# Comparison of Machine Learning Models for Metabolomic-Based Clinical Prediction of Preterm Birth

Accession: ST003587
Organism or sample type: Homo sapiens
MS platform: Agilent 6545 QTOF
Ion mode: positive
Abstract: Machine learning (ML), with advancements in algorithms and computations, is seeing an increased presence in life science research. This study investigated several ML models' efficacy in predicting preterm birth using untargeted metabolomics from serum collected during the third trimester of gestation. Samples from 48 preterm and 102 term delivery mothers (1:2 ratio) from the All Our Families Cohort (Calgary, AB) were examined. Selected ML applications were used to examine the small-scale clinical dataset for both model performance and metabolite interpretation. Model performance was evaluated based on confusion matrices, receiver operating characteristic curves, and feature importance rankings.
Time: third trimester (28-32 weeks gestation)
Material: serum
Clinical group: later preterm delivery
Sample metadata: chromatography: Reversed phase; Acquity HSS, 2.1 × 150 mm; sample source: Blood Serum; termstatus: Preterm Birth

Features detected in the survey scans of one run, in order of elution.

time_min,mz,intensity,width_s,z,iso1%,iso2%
6.34,302.031,4.2e2,3,-,-,-
6.34,261.109,1.2e3,4,-,-,-
6.34,683.417,6.9e2,8,-,-,-
6.35,363.215,6.9e2,3,-,-,-
6.36,177.090,6.1e2,3,-,-,-
6.36,117.069,5.3e2,4,-,-,-
6.36,353.202,6.3e2,10,-,-,-
6.36,255.155,3.5e2,4,-,-,-
6.37,235.130,1.1e3,7,-,-,-
6.38,299.145,1.2e3,4,-,-,-
6.38,209.114,1.3e3,5,-,-,-
6.38,311.144,4.2e2,4,-,-,-
6.39,252.156,5.3e2,4,-,-,-
6.40,222.146,1.7e3,9,-,-,-
6.40,265.140,1.0e3,5,-,-,-
6.40,157.078,9.8e2,4,-,-,-
6.40,190.085,3.7e2,2,-,-,-
6.40,235.094,6.0e2,5,-,-,-
6.40,140.068,3.5e2,3,-,-,-
6.41,357.187,2.1e3,3,1,14,-
6.41,197.115,4.3e2,3,-,-,-
6.41,727.442,3.8e2,8,-,-,-
6.42,375.216,8.2e2,8,-,-,-
6.43,255.193,1.0e3,3,-,-,-
6.43,265.103,5.2e2,7,-,-,-
6.43,285.129,4.7e2,3,-,-,-
6.43,397.730,3.6e2,7,-,-,-
6.43,337.161,1.5e3,4,-,-,-
6.43,252.122,1.0e3,3,-,-,-
6.43,299.181,4.1e2,4,-,-,-
6.44,122.096,7.2e2,7,-,-,-
6.44,134.096,1.3e3,3,-,-,-
6.44,329.156,6.6e2,8,-,-,-
6.45,397.229,7.4e2,8,-,-,-
6.45,144.138,6.8e2,4,-,-,-
6.45,105.033,4.0e2,4,-,-,-
6.45,123.044,3.6e2,2,-,-,-
6.46,293.135,8.4e2,7,-,-,-
6.46,293.194,6.1e2,6,-,-,-
6.46,243.156,1.1e3,5,-,-,-
6.46,245.131,6.4e2,3,-,-,-
6.47,195.098,1.5e3,5,-,-,-
6.47,249.109,4.1e2,6,-,-,-
6.47,291.156,4.8e2,9,-,-,-
6.47,227.125,4.0e2,3,-,-,-
6.48,246.242,1.4e3,4,-,-,-
6.48,279.119,5.0e2,5,-,-,-
6.48,192.107,4.7e2,14,-,-,-
6.49,241.104,7.2e2,4,-,-,-
6.49,419.742,3.8e2,4,-,-,-
6.50,214.143,5.3e2,4,-,-,-
6.50,241.176,5.1e2,5,-,-,-
6.51,433.275,9.0e2,9,-,-,-
6.51,419.242,7.4e2,8,-,-,-
6.52,441.255,6.2e2,9,-,-,-
6.52,104.008,4.5e2,46,-,-,-
6.52,302.031,9.6e2,3,-,-,-
6.52,304.028,7.8e2,3,-,-,-
6.52,339.176,5.3e2,8,-,-,-
6.53,107.085,5.0e2,17,-,-,-
6.53,285.129,4.0e2,3,-,-,-
6.54,477.302,1.2e3,10,1,30,-
6.54,219.174,6.8e2,3,-,-,-
6.54,146.980,3.8e2,16,-,-,-
6.55,287.182,6.2e2,5,-,-,-
6.55,356.880,3.7e2,16,-,-,-
6.56,432.255,1.2e3,5,-,-,-
6.57,294.167,5.4e2,3,-,-,-
6.57,219.098,4.8e2,4,-,-,-
6.58,521.328,1.7e3,10,1,26,-
6.58,227.103,1.7e3,3,-,-,-
6.58,121.088,1.3e3,4,-,-,-
6.58,267.120,5.2e2,6,-,-,-
6.58,98.961,3.6e2,5,-,-,-
6.59,122.096,9.0e2,6,-,-,-
6.59,263.125,1.4e3,7,-,-,-
6.60,144.138,1.8e3,3,-,-,-
6.61,122.964,5.5e2,64,-,-,-
6.61,565.354,1.9e3,8,-,-,-
6.61,193.119,1.4e3,7,-,-,-
6.61,208.133,4.2e2,3,-,-,-
6.62,170.575,4.9e2,5,-,-,-
6.62,305.134,6.4e2,5,-,-,-
6.62,238.148,4.7e2,11,-,-,-
6.63,327.176,1.9e3,11,-,-,-
6.63,331.208,1.4e3,6,-,-,-
6.63,387.234,1.0e3,6,-,-,-
6.63,243.158,7.6e2,5,-,-,-
6.63,261.169,7.4e2,3,-,-,-
6.63,566.357,4.9e2,10,-,-,-
6.63,90.008,3.9e2,3,-,-,-
6.63,263.161,2.2e3,4,1,15,-
6.63,214.143,7.2e2,4,-,-,-
6.63,239.125,3.5e2,5,-,-,-
6.66,609.380,1.7e3,9,-,-,-
6.67,249.109,4.5e2,4,-,-,-
6.67,227.125,1.4e3,4,-,-,-
6.67,113.096,4.0e2,2,-,-,-
6.67,106.004,3.5e2,6,-,-,-
6.68,401.167,1.8e3,3,1,18,-
6.68,142.562,1.4e3,4,-,-,-
6.68,131.001,6.1e2,4,-,-,-
6.68,311.145,5.2e2,13,-,-,-
6.68,289.095,7.3e2,3,-,-,-
6.68,257.135,5.0e2,5,-,-,-
6.68,610.384,4.8e2,9,-,-,-
6.69,109.101,8.0e2,5,-,-,-
6.69,331.151,4.6e2,3,-,-,-
6.70,123.080,4.6e2,8,-,-,-
6.71,285.166,7.9e2,7,-,-,-
6.71,170.154,6.2e2,4,-,-,-
6.71,98.961,3.8e2,5,-,-,-
6.71,247.130,3.8e2,13,-,-,-
6.71,309.166,4.9e2,24,-,-,-
6.72,271.114,1.5e3,5,-,-,-
6.72,375.233,1.1e3,4,-,-,-
6.72,360.211,1.0e3,6,-,-,-
6.72,68.993,1.6e3,90,-,-,-
6.72,653.406,1.3e3,9,1,32,-
6.73,697.432,7.4e2,9,-,-,-
6.73,265.176,4.7e2,7,-,-,-
6.74,238.142,3.8e2,3,-,-,-
6.75,253.177,4.3e2,3,-,-,-
6.75,741.458,4.2e2,10,-,-,-
6.76,382.224,1.2e3,9,-,-,-
6.76,208.133,7.5e2,4,-,-,-
6.76,301.161,6.1e2,6,-,-,-
6.76,297.130,4.7e2,4,-,-,-
6.76,360.712,4.6e2,6,-,-,-
6.76,140.068,4.5e2,7,-,-,-
6.78,237.145,1.8e3,4,-,-,-
6.78,177.089,5.9e2,5,-,-,-
6.78,257.171,4.9e2,14,-,-,-
6.78,382.725,4.7e2,9,-,-,-
6.78,261.109,4.8e2,4,-,-,-
6.79,334.236,2.1e3,3,-,-,-
6.79,404.237,1.5e3,9,2,33,-
6.79,237.109,1.0e3,6,-,-,-
6.79,329.192,7.6e2,7,-,-,-
6.79,123.080,4.8e2,4,-,-,-
6.79,356.217,3.9e2,2,-,-,-
6.80,226.973,9.7e2,4,-,-,-
6.80,419.260,5.7e2,6,-,-,-
6.80,183.101,5.3e2,15,-,-,-
6.80,98.961,3.6e2,6,-,-,-
6.80,426.250,9.8e2,9,2,44,-
6.81,193.120,1.3e3,4,-,-,-
6.81,251.124,5.3e2,10,-,-,-
6.81,241.151,3.8e2,3,-,-,-
6.81,345.188,3.8e2,4,-,-,-
6.81,267.118,3.5e2,2,-,-,-
6.82,291.156,5.6e2,20,-,-,-
6.82,188.164,5.2e2,3,-,-,-
6.83,210.146,1.5e3,4,-,-,-
6.83,126.549,6.6e2,3,-,-,-
6.83,217.081,5.5e2,3,-,-,-
6.83,339.177,3.6e2,6,-,-,-
6.84,448.263,8.4e2,9,-,-,-
6.85,463.285,4.1e2,7,-,-,-
6.86,277.140,5.2e2,9,-,-,-
6.86,219.174,7.9e2,7,-,-,-
6.86,265.140,4.0e2,12,-,-,-
6.87,327.176,8.9e2,4,-,-,-
6.88,205.119,2.2e3,4,-,-,-
6.88,315.176,2.0e3,3,1,17,-
6.88,448.765,4.8e2,7,-,-,-
6.89,492.289,5.1e2,9,-,-,-
6.89,264.158,6.0e2,4,-,-,-
6.89,91.007,5.3e2,74,-,-,-
6.89,373.219,4.8e2,7,-,-,-
6.89,389.213,4.7e2,9,-,-,-
6.89,265.176,4.3e2,6,-,-,-
6.91,470.276,7.9e2,9,-,-,-
6.91,259.053,6.1e2,3,-,-,-
6.91,146.565,3.6e2,7,-,-,-
6.91,323.145,4.8e2,9,-,-,-
6.92,195.137,2.2e3,6,1,12,-
6.92,301.198,1.6e3,6,-,-,-
6.92,271.150,1.4e3,5,-,-,-
6.92,230.175,1.1e3,5,-,-,-
6.92,355.171,5.0e2,3,-,-,-
6.92,142.056,7.7e2,3,-,-,-
6.92,282.101,7.1e2,4,-,-,-
6.92,326.051,6.4e2,3,-,-,-
6.92,112.036,6.1e2,5,-,-,-
6.92,302.044,4.9e2,4,-,-,-
6.92,443.193,4.9e2,3,-,-,-
6.92,202.120,3.5e2,3,-,-,-
6.93,125.096,1.4e3,3,-,-,-
6.93,449.211,1.3e3,3,-,-,-
6.93,222.101,1.2e3,3,-,-,-
6.93,157.122,1.1e3,4,-,-,-
6.93,107.085,4.4e2,2,-,-,-
6.93,162.068,3.8e2,2,-,-,-
6.93,244.190,1.3e3,4,-,-,-
6.93,132.549,1.3e3,3,-,-,-
6.93,203.127,7.3e2,3,-,-,-
6.93,287.080,5.6e2,4,-,-,-
6.93,289.140,4.1e2,9,-,-,-
6.94,226.180,1.5e3,3,-,-,-
6.94,153.091,7.2e2,3,-,-,-
6.94,308.183,3.7e2,5,-,-,-
6.94,223.094,4.1e2,3,-,-,-
6.94,140.068,4.0e2,11,-,-,-
6.95,241.119,8.2e2,4,-,-,-
6.95,433.239,3.8e2,6,-,-,-
6.96,423.198,7.2e2,4,-,-,-
6.97,279.038,1.1e3,3,-,-,-
6.97,251.161,7.7e2,16,-,-,-
6.98,158.154,6.9e2,4,-,-,-
6.98,193.119,7.9e2,4,-,-,-
6.98,104.008,3.9e2,27,-,-,-
6.99,313.160,8.0e2,4,-,-,-
6.99,256.130,4.8e2,3,-,-,-
7.00,265.103,7.0e2,4,-,-,-
7.01,195.098,3.6e2,4,-,-,-
7.01,337.161,3.6e2,8,-,-,-
7.02,237.109,1.1e3,4,-,-,-
7.02,253.140,1.2e3,4,-,-,-
7.02,209.151,7.7e2,5,-,-,-
7.04,283.151,7.8e2,6,-,-,-
7.04,151.148,3.6e2,3,-,-,-
7.04,84.959,1.4e3,89,-,-,-
7.05,233.115,8.6e2,5,-,-,-
7.05,265.140,6.1e2,18,-,-,-
7.05,339.140,4.2e2,12,-,-,-
7.05,221.114,3.7e2,2,-,-,-
7.05,90.008,3.5e2,4,-,-,-
7.07,313.197,7.8e2,4,-,-,-
7.07,142.976,1.1e3,85,-,-,-
7.07,236.161,9.3e2,9,-,-,-
7.07,292.190,4.8e2,4,-,-,-
7.08,448.294,1.0e3,7,-,-,-
7.08,292.151,7.4e2,4,-,-,-
7.08,353.192,3.5e2,3,-,-,-
7.08,249.145,9.7e2,18,-,-,-
7.09,253.104,1.1e3,4,-,-,-
7.09,623.396,1.1e3,9,-,-,-
7.09,291.119,3.6e2,4,-,-,-
7.10,279.155,2.0e3,4,1,16,-
7.10,101.949,1.4e3,86,-,-,-
7.10,579.369,1.0e3,9,-,-,-
7.10,535.343,7.3e2,10,-,-,-
7.10,311.182,6.3e2,6,-,-,-
7.10,491.315,6.2e2,8,-,-,-
7.10,219.098,5.2e2,4,-,-,-
7.10,166.075,4.3e2,2,-,-,-
7.11,251.124,8.2e2,5,-,-,-
7.11,624.398,3.7e2,5,-,-,-
7.11,184.003,3.6e2,20,-,-,-
7.12,285.203,6.0e2,4,-,-,-
7.12,668.425,4.1e2,6,-,-,-
7.12,132.004,1.9e3,91,-,-,-
7.12,277.140,3.5e2,4,-,-,-
7.13,367.218,9.1e2,9,2,33,-
7.13,755.474,4.1e2,10,-,-,-
7.13,253.177,1.4e3,4,-,-,-
7.13,255.156,3.9e2,5,-,-,-
7.14,389.232,1.2e3,8,-,-,-
7.14,711.448,8.1e2,9,1,37,-
7.14,279.119,5.4e2,4,-,-,-
7.14,490.296,1.2e3,5,-,-,-
7.14,667.421,9.7e2,9,-,-,-
7.14,423.199,4.2e2,5,-,-,-
7.15,341.192,1.6e3,5,1,24,-
7.15,263.124,1.1e3,4,-,-,-
7.15,411.244,1.2e3,9,2,47,-
7.16,163.075,2.1e3,8,-,-,-
7.16,145.065,7.8e2,4,-,-,-
7.16,185.057,5.1e2,2,-,-,-
7.16,389.734,5.0e2,11,-,-,-
7.17,117.069,5.7e2,4,-,-,-
7.17,142.042,5.1e2,4,-,-,-
7.17,123.080,4.1e2,1,-,-,-
7.18,171.101,7.3e2,4,-,-,-
7.18,483.085,4.1e2,2,-,-,-
7.18,329.102,5.4e2,3,-,-,-
7.18,169.595,5.4e2,3,-,-,-
7.18,381.118,3.9e2,3,-,-,-
7.18,243.135,3.7e2,5,-,-,-
7.19,294.158,1.7e3,3,2,30,-
7.19,382.143,1.5e3,4,-,-,-
7.19,263.161,1.3e3,5,-,-,-
7.19,455.270,1.2e3,9,2,43,-
7.19,587.308,1.0e3,2,-,-,-
7.19,328.095,7.6e2,3,-,-,-
7.19,404.125,5.8e2,4,-,-,-
7.19,320.182,5.6e2,4,-,-,-
7.19,185.569,5.2e2,3,-,-,-
7.19,369.122,4.5e2,3,-,-,-
7.19,221.153,3.9e2,3,-,-,-
7.19,227.059,1.9e3,4,-,-,-
7.19,359.136,1.6e3,4,-,-,-
7.19,158.153,1.4e3,4,-,-,-
7.19,239.163,9.2e2,4,-,-,-
7.19,376.126,7.8e2,4,-,-,-
7.20,433.258,1.2e3,9,2,46,-
7.20,301.198,1.1e3,12,-,-,-
7.20,398.108,6.7e2,4,-,-,-
7.20,125.095,5.7e2,4,-,-,-
7.20,203.093,5.1e2,3,-,-,-
7.20,314.135,4.5e2,3,-,-,-
7.21,626.351,5.5e2,4,-,-,-
7.21,254.247,4.0e2,3,-,-,-
7.21,648.333,3.9e2,3,-,-,-
7.21,373.218,1.2e3,6,-,-,-
7.21,477.284,1.0e3,8,2,47,-
7.22,499.297,7.2e2,10,-,-,-
7.22,353.192,3.8e2,4,-,-,-
7.22,321.166,3.6e2,3,-,-,-
7.23,181.085,9.7e2,3,-,-,-
7.23,223.096,1.0e3,3,-,-,-
7.23,521.311,6.5e2,9,2,57,-
7.23,285.166,5.8e2,6,-,-,-
7.23,488.300,4.9e2,6,-,-,-
7.23,466.315,4.7e2,2,-,-,-
7.24,122.096,4.1e2,14,-,-,-
7.25,266.145,1.5e3,3,-,-,-
7.25,57.069,7.9e2,4,-,-,-
7.25,217.120,7.4e2,4,-,-,-
7.25,543.323,5.0e2,10,2,50,-
7.25,478.351,4.2e2,2,-,-,-
7.25,105.033,3.6e2,3,-,-,-
7.25,263.121,1.4e3,5,-,-,-
7.25,172.027,1.3e3,4,-,-,-
7.25,150.072,8.5e2,4,-,-,-
7.25,109.101,5.6e2,5,-,-,-
7.25,369.186,3.5e2,5,-,-,-
7.26,170.083,1.0e3,5,-,-,-
7.26,313.096,9.5e2,4,-,-,-
7.26,521.262,6.4e2,2,-,-,-
7.26,175.080,6.2e2,5,-,-,-
7.26,405.078,4.2e2,4,-,-,-
7.26,112.990,4.1e2,3,-,-,-
7.26,219.159,2.2e3,3,-,-,-
7.26,320.100,2.2e3,4,-,-,-
7.26,347.207,1.2e3,2,2,34,-
7.26,291.156,1.0e3,6,-,-,-
7.26,309.166,8.5e2,7,-,-,-
7.26,188.000,7.5e2,4,-,-,-
7.27,127.112,1.9e3,4,-,-,-
7.27,345.223,1.8e3,11,1,16,-
7.27,327.140,8.4e2,7,-,-,-
7.27,277.140,4.2e2,10,-,-,-
7.27,499.799,3.8e2,9,-,-,-
7.27,388.087,3.6e2,3,-,-,-
7.27,190.000,3.6e2,2,-,-,-
7.28,283.151,4.8e2,5,-,-,-
7.28,445.276,1.4e3,6,-,-,-
7.28,293.135,3.7e2,12,-,-,-
7.28,356.880,3.5e2,4,-,-,-
7.29,209.114,1.6e3,4,-,-,-
7.29,265.176,1.4e3,9,-,-,-
7.30,325.161,3.5e2,4,-,-,-
7.30,389.249,1.9e3,10,-,-,-
7.30,219.173,5.3e2,3,-,-,-
7.30,247.130,4.7e2,9,-,-,-
7.31,433.274,1.3e3,11,-,-,-
7.31,267.156,5.8e2,5,-,-,-
7.31,186.956,9.1e2,62,-,-,-
7.32,184.003,3.6e2,10,-,-,-
7.33,160.957,5.8e2,65,-,-,-
7.33,185.154,5.7e2,4,-,-,-
7.34,477.301,8.2e2,10,-,-,-
7.34,378.151,3.6e2,3,-,-,-
7.35,213.146,2.1e3,4,-,-,-
7.35,167.143,6.8e2,4,-,-,-
7.35,105.033,6.6e2,4,-,-,-
7.35,158.002,3.8e2,8,-,-,-
7.35,132.567,3.5e2,4,-,-,-
7.36,239.127,1.6e3,4,-,-,-
7.36,163.075,1.6e3,4,-,-,-
7.36,351.176,1.2e3,4,-,-,-
7.36,159.554,8.3e2,4,-,-,-
7.36,499.228,5.1e2,2,-,-,-
7.36,279.192,3.6e2,3,-,-,-
7.36,323.079,4.7e2,3,-,-,-
7.37,70.991,6.1e2,11,-,-,-
7.37,390.252,4.3e2,10,-,-,-
7.37,169.053,4.7e2,3,-,-,-
7.37,216.098,4.3e2,2,-,-,-
7.37,210.080,4.3e2,3,-,-,-
7.37,247.093,4.1e2,3,-,-,-
7.38,271.050,6.8e2,3,-,-,-
7.38,243.055,4.1e2,2,-,-,-
7.39,355.209,4.1e2,3,-,-,-
7.39,296.255,9.9e2,3,-,-,-
7.39,158.153,4.0e2,3,-,-,-
7.40,205.143,7.2e2,3,-,-,-
7.40,249.109,4.6e2,5,-,-,-
7.40,87.044,4.5e2,3,-,-,-
7.40,565.352,3.8e2,5,-,-,-
7.40,218.115,4.3e2,2,-,-,-
7.41,311.181,7.2e2,8,-,-,-
7.41,337.161,3.8e2,6,-,-,-
7.41,233.113,3.5e2,2,-,-,-
7.41,301.284,8.0e2,4,-,-,-
7.41,86.517,3.8e2,8,-,-,-
7.42,265.140,4.2e2,9,-,-,-
7.42,263.122,2.0e3,5,-,-,-
